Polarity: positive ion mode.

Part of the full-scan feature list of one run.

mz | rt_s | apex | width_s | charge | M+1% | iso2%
746.733 | 1049 | 2.8e1 | 3 | - | - | -
639.552 | 1049 | 2.4e1 | 5 | - | - | -
541.555 | 1049 | 2.1e1 | 6 | - | - | -
530.843 | 1049 | 2.1e1 | 11 | - | - | -
809.841 | 1049 | 1.9e1 | 5 | - | - | -
186.147 | 1049 | 1.8e1 | 5 | - | - | -
644.609 | 1050 | 7.0e1 | 8 | - | - | -
658.619 | 1050 | 6.7e1 | 22 | - | - | -
771.468 | 1050 | 5.0e1 | 3 | - | - | -
587.531 | 1050 | 3.4e1 | 8 | - | - | -
556.575 | 1050 | 3.1e1 | 5 | - | - | -
726.690 | 1050 | 2.9e1 | 4 | - | - | -
555.561 | 1050 | 2.7e1 | 6 | - | - | -
605.577 | 1050 | 6.8e1 | 7 | - | - | -
551.532 | 1050 | 4.5e1 | 5 | - | - | -
730.706 | 1050 | 4.3e1 | 14 | - | - | -
641.572 | 1050 | 3.6e1 | 5 | - | - | -
639.650 | 1050 | 3.4e1 | 3 | - | - | -
728.691 | 1050 | 3.1e1 | 11 | - | - | -
721.744 | 1050 | 2.0e1 | 5 | - | - | -
430.915 | 1051 | 7.0e1 | 3 | - | - | -
538.525 | 1051 | 6.1e1 | 8 | - | - | -
637.633 | 1051 | 5.1e1 | 10 | - | - | -
628.583 | 1051 | 4.7e1 | 5 | - | - | -
1022.638 | 1051 | 4.4e1 | 5 | - | - | -
575.524 | 1051 | 4.1e1 | 8 | - | - | -
1221.757 | 1051 | 2.2e1 | 8 | - | - | -
487.366 | 1051 | 2.2e1 | 5 | - | - | -
566.558 | 1051 | 7.9e1 | 22 | - | - | -
664.665 | 1051 | 7.3e1 | 7 | - | - | -
676.661 | 1051 | 7.2e1 | 25 | - | - | -
607.582 | 1051 | 7.1e1 | 8 | - | - | -
550.532 | 1051 | 6.5e1 | 23 | - | - | -
595.590 | 1051 | 6.0e1 | 25 | - | - | -
649.631 | 1051 | 5.8e1 | 11 | - | - | -
647.612 | 1051 | 5.3e1 | 10 | - | - | -
642.595 | 1051 | 4.8e1 | 8 | - | - | -
651.654 | 1051 | 4.8e1 | 8 | - | - | -
510.498 | 1051 | 4.8e1 | 16 | - | - | -
522.496 | 1051 | 4.6e1 | 13 | - | - | -
626.557 | 1051 | 4.3e1 | 9 | - | - | -
643.590 | 1051 | 4.1e1 | 9 | - | - | -
512.511 | 1051 | 3.6e1 | 11 | - | - | -
715.683 | 1051 | 3.1e1 | 5 | - | - | -
421.329 | 1051 | 2.8e1 | 9 | - | - | -
532.476 | 1051 | 2.7e1 | 4 | - | - | -
559.497 | 1051 | 2.6e1 | 8 | - | - | -
528.540 | 1051 | 2.4e1 | 8 | - | - | -
568.572 | 1052 | 7.5e1 | 16 | - | - | -
590.561 | 1052 | 7.0e1 | 21 | - | - | -
554.562 | 1052 | 6.8e1 | 8 | - | - | -
638.657 | 1052 | 6.8e1 | 7 | - | - | -
536.513 | 1052 | 6.2e1 | 23 | - | - | -
593.568 | 1052 | 5.9e1 | 8 | - | - | -
619.580 | 1052 | 5.6e1 | 4 | - | - | -
645.596 | 1052 | 5.0e1 | 4 | - | - | -
682.636 | 1052 | 4.4e1 | 4 | - | - | -
689.670 | 1052 | 3.6e1 | 12 | - | - | -
740.679 | 1052 | 2.1e1 | 7 | - | - | -
635.618 | 1052 | 7.1e1 | 21 | - | - | -
540.547 | 1052 | 5.6e1 | 10 | - | - | -
714.674 | 1052 | 3.6e1 | 4 | - | - | -
547.504 | 1052 | 3.2e1 | 4 | - | - | -
693.707 | 1052 | 2.7e1 | 5 | - | - | -
558.492 | 1052 | 2.6e1 | 6 | - | - | -
671.631 | 1052 | 2.6e1 | 4 | - | - | -
498.498 | 1052 | 2.5e1 | 8 | - | - | -
571.477 | 1052 | 2.1e1 | 4 | - | - | -
660.635 | 1053 | 7.5e1 | 12 | - | - | -
576.553 | 1053 | 7.1e1 | 5 | - | - | -
641.582 | 1053 | 4.6e1 | 4 | - | - | -
589.542 | 1053 | 4.2e1 | 10 | - | - | -
657.603 | 1053 | 3.4e1 | 5 | - | - | -
549.511 | 1053 | 3.3e1 | 16 | - | - | -
572.505 | 1053 | 3.3e1 | 3 | - | - | -
533.466 | 1053 | 2.4e1 | 4 | - | - | -
623.616 | 1053 | 4.7e1 | 3 | - | - | -
686.645 | 1053 | 4.7e1 | 3 | - | - | -
555.573 | 1053 | 3.5e1 | 4 | - | - | -
523.494 | 1053 | 3.1e1 | 17 | - | - | -
742.705 | 1053 | 2.8e1 | 5 | - | - | -
520.478 | 1053 | 2.3e1 | 9 | - | - | -
624.630 | 1054 | 7.5e1 | 4 | - | - | -
718.675 | 1054 | 5.2e1 | 5 | - | - | -
619.586 | 1054 | 5.0e1 | 9 | - | - | -
563.524 | 1054 | 3.8e1 | 9 | - | - | -
526.529 | 1054 | 3.7e1 | 3 | - | - | -
584.612 | 1054 | 3.4e1 | 4 | - | - | -
573.500 | 1054 | 3.1e1 | 9 | - | - | -
304.972 | 1054 | 3.1e1 | 4 | - | - | -
442.302 | 1054 | 2.1e1 | 3 | - | - | -
606.586 | 1054 | 7.9e1 | 5 | - | - | -
564.545 | 1054 | 7.2e1 | 20 | - | - | -
602.561 | 1054 | 6.4e1 | 3 | - | - | -
677.665 | 1054 | 3.7e1 | 7 | - | - | -
186.151 | 1054 | 2.9e1 | 6 | - | - | -
597.501 | 1054 | 2.6e1 | 10 | - | - | -
112.086 | 1054 | 2.4e1 | 4 | - | - | -
518.472 | 1054 | 2.2e1 | 6 | - | - | -
614.561 | 1055 | 5.1e1 | 4 | - | - | -
663.655 | 1055 | 4.6e1 | 8 | - | - | -
656.597 | 1055 | 4.0e1 | 10 | - | - | -
182.188 | 1055 | 3.5e1 | 6 | - | - | -
698.641 | 1055 | 3.1e1 | 5 | - | - | -
539.529 | 1055 | 3.1e1 | 3 | - | - | -
551.523 | 1055 | 3.1e1 | 4 | - | - | -
509.487 | 1055 | 2.1e1 | 4 | - | - | -
581.573 | 1055 | 4.9e1 | 7 | - | - | -
201.235 | 1055 | 4.5e1 | 3 | - | - | -
530.839 | 1055 | 3.1e1 | 4 | - | - | -
102.127 | 1056 | 4.9e1 | 5 | - | - | -
105.955 | 1056 | 4.5e1 | 7 | - | - | -
574.532 | 1056 | 3.7e1 | 10 | - | - | -
559.488 | 1056 | 2.2e1 | 4 | - | - | -
528.545 | 1056 | 2.1e1 | 4 | - | - | -
462.850 | 1056 | 2.1e1 | 7 | - | - | -
576.543 | 1057 | 5.6e1 | 2 | - | - | -
229.144 | 1057 | 3.5e1 | 3 | - | - | -
637.630 | 1057 | 4.4e1 | 4 | - | - | -
732.722 | 1057 | 3.6e1 | 5 | - | - | -
326.879 | 1057 | 3.5e1 | 4 | - | - | -
614.552 | 1057 | 3.2e1 | 3 | - | - | -
338.345 | 1057 | 2.5e1 | 5 | - | - | -
625.538 | 1057 | 2.4e1 | 5 | - | - | -
508.940 | 1057 | 1.7e1 | 6 | - | - | -
1021.645 | 1058 | 6.9e1 | 19 | 1 | 66 | -
669.605 | 1058 | 3.0e1 | 6 | - | - | -
598.832 | 1058 | 2.9e1 | 4 | - | - | -
547.488 | 1058 | 2.7e1 | 3 | - | - | -
605.890 | 1058 | 5.9e1 | 5 | - | - | -
802.788 | 1058 | 5.6e1 | 12 | - | - | -
674.658 | 1058 | 5.1e1 | 3 | - | - | -
696.647 | 1058 | 4.2e1 | 8 | - | - | -
670.628 | 1058 | 4.1e1 | 8 | - | - | -
782.182 | 1058 | 2.8e1 | 3 | - | - | -
771.846 | 1058 | 2.3e1 | 4 | - | - | -
1143.729 | 1058 | 2.0e1 | 5 | - | - | -
1353.734 | 1058 | 1.7e1 | 3 | - | - | -
622.431 | 1059 | 5.1e1 | 5 | - | - | -
631.592 | 1059 | 4.1e1 | 6 | - | - | -
612.533 | 1059 | 3.1e1 | 5 | - | - | -
971.732 | 1059 | 2.0e1 | 4 | - | - | -
741.876 | 1059 | 6.3e1 | 9 | - | - | -
1006.757 | 1059 | 4.7e1 | 10 | - | - | -
945.834 | 1059 | 4.4e1 | 6 | - | - | -
700.659 | 1059 | 3.6e1 | 7 | - | - | -
714.675 | 1059 | 3.2e1 | 6 | - | - | -
977.786 | 1059 | 2.8e1 | 8 | - | - | -
839.823 | 1059 | 2.5e1 | 6 | - | - | -
197.978 | 1059 | 2.2e1 | 6 | - | - | -
722.422 | 1059 | 2.0e1 | 11 | - | - | -
644.607 | 1060 | 5.7e1 | 3 | - | - | -
1178.778 | 1060 | 5.2e1 | 10 | - | - | -
537.907 | 1060 | 4.7e1 | 6 | - | - | -
1074.744 | 1060 | 4.7e1 | 4 | - | - | -
1221.751 | 1060 | 4.3e1 | 6 | 1 | 82 | -
1246.741 | 1060 | 4.2e1 | 4 | - | - | -
1081.823 | 1060 | 3.4e1 | 3 | - | - | -
1217.775 | 1060 | 3.1e1 | 7 | - | - | -
1382.734 | 1060 | 2.3e1 | 2 | - | - | -
699.645 | 1060 | 2.2e1 | 7 | - | - | -
294.938 | 1060 | 2.0e1 | 5 | - | - | -
802.776 | 1060 | 7.4e1 | 5 | 1 | 32 | -
1042.799 | 1060 | 7.3e1 | 7 | - | - | -
938.764 | 1060 | 5.6e1 | 7 | - | - | -
666.814 | 1060 | 4.4e1 | 4 | - | - | -
1149.801 | 1060 | 2.9e1 | 5 | - | - | -
653.665 | 1060 | 2.2e1 | 5 | - | - | -
541.542 | 1060 | 1.9e1 | 5 | - | - | -
471.325 | 1060 | 1.7e1 | 3 | - | - | -
680.668 | 1061 | 5.7e1 | 3 | - | - | -
1221.728 | 1061 | 3.9e1 | 7 | - | - | -
1314.747 | 1061 | 3.9e1 | 9 | - | - | -
561.505 | 1061 | 3.7e1 | 13 | - | - | -
549.501 | 1061 | 3.3e1 | 3 | - | - | -
886.772 | 1061 | 2.0e1 | 4 | - | - | -
712.897 | 1061 | 1.8e1 | 4 | - | - | -
809.851 | 1061 | 5.1e1 | 7 | - | - | -
589.530 | 1061 | 4.6e1 | 6 | - | - | -
581.587 | 1061 | 4.6e1 | 5 | - | - | -
730.693 | 1061 | 3.8e1 | 3 | - | - | -
652.577 | 1061 | 3.4e1 | 5 | - | - | -
907.812 | 1061 | 2.4e1 | 9 | - | - | -
555.561 | 1061 | 2.2e1 | 10 | - | - | -
667.580 | 1061 | 2.1e1 | 6 | - | - | -
571.483 | 1061 | 1.9e1 | 6 | - | - | -
607.583 | 1062 | 6.0e1 | 5 | - | - | -
1110.792 | 1062 | 6.0e1 | 7 | - | - | -
877.845 | 1062 | 5.4e1 | 10 | - | - | -
673.885 | 1062 | 5.1e1 | 5 | - | - | -
1246.763 | 1062 | 3.6e1 | 7 | - | - | -
1045.759 | 1062 | 3.4e1 | 6 | - | - | -
675.650 | 1062 | 3.1e1 | 5 | - | - | -
909.778 | 1062 | 2.6e1 | 3 | - | - | -
742.720 | 1062 | 2.1e1 | 5 | - | - | -
660.637 | 1062 | 6.7e1 | 3 | - | - | -
522.497 | 1062 | 3.8e1 | 9 | - | - | -
640.582 | 1062 | 3.8e1 | 6 | - | - | -
1278.690 | 1062 | 3.3e1 | 9 | - | - | -
1210.693 | 1062 | 3.2e1 | 5 | - | - | -
